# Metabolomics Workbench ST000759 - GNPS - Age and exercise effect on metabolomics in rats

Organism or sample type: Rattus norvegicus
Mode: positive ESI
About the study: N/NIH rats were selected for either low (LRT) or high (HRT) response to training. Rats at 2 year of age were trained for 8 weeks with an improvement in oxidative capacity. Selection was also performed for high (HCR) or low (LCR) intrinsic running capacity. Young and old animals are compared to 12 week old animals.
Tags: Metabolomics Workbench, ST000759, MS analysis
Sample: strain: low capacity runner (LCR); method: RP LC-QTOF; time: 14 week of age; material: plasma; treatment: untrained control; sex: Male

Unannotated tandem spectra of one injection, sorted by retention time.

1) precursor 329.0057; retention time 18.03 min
MZ  Relative
80.974  25
88.112  33
98.986  899
143.047  26
165.041  56
174.993  429
176.989  200
180.975  38
197.071  35
251.001  252
252.998  353
268.940  46
268.985  41
269.112  25
270.138  36
270.156  43
312.155  86
329.007  1000

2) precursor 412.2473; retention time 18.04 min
MZ  Relative
83.088  102
88.114  179
100.113  578
102.130  51
127.089  32
231.935  44
291.928  69
292.042  66
307.995  40
325.202  91
325.225  41
325.276  52
325.289  78
353.215  32
395.238  100
395.262  200
395.374  46
412.249  1000

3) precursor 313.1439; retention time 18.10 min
MZ  Relative
65.040  26
88.112  17
91.055  771
121.031  31
127.090  13
149.024  1000
152.109  18
192.922  25
205.086  283
212.133  26
221.121  14
239.073  71
252.950  18
253.013  29
253.047  33
253.147  17
296.186  20
313.145  451

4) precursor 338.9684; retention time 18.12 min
MZ  Relative
98.975  255
154.936  44
158.997  419
159.032  144
174.940  132
214.953  69
216.948  40
216.985  66
218.924  77
218.952  49
219.017  169
219.054  194
219.092  54
256.964  560
278.985  39
279.068  93
279.109  53
338.967  1000

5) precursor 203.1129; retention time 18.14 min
MZ  Relative
82.999  1000
101.009  735
101.952  21
101.982  12
102.094  34
102.129  14
111.004  61
119.021  12
125.027  11
125.046  18
143.018  117
143.031  29
143.055  980
161.065  47
161.096  18
168.104  12
186.080  12
203.112  429

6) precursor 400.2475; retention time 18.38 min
MZ  Relative
74.098  29
88.113  1000
100.113  22
180.975  26
219.923  42
235.949  27
256.965  116
257.969  121
279.926  38
337.985  24
338.964  147
339.969  360
340.001  46
340.122  40
355.105  29
382.321  49
383.194  32
400.251  540

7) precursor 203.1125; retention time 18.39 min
MZ  Relative
59.063  16
82.999  1000
84.002  15
98.977  16
101.009  831
102.092  15
102.129  26
111.005  37
119.018  20
123.081  18
125.050  36
142.972  14
143.018  157
143.055  964
144.059  11
151.071  11
161.068  55
203.112  443

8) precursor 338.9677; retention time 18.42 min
MZ  Relative
98.976  271
102.129  38
158.996  448
159.033  135
174.938  56
180.980  52
216.985  54
218.935  41
219.018  199
219.053  222
219.092  66
234.993  39
256.135  55
256.965  667
278.942  70
279.073  92
279.099  36
338.969  1000

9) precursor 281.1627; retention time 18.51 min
MZ  Relative
84.082  204
98.976  1000
99.979  171
100.975  765
127.086  219
158.997  266
159.032  518
159.069  165
160.037  180
160.996  559
161.034  811
194.925  136
219.089  127
221.048  126
221.093  382
236.936  168
239.152  411
281.162  679

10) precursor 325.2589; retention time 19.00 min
MZ  Relative
84.082  86
88.113  1000
127.086  147
180.173  63
181.061  54
208.169  157
220.969  152
223.109  170
224.105  68
238.158  173
242.112  89
242.186  125
264.950  85
264.988  63
266.154  82
280.098  95
283.174  130
308.261  71

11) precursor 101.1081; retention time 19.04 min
MZ  Relative
54.046  6
54.990  6
55.057  104
56.061  170
59.063  512
60.045  30
82.998  18
83.086  23
84.090  227
101.110  1000

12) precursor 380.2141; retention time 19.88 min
MZ  Relative
88.113  141
89.061  104
102.129  555
133.085  188
195.122  1000
213.970  110
214.954  505
215.957  242
251.047  110
257.965  102
258.003  96
259.945  329
259.973  91
279.094  542
297.168  103
320.000  94
338.964  155
363.308  811
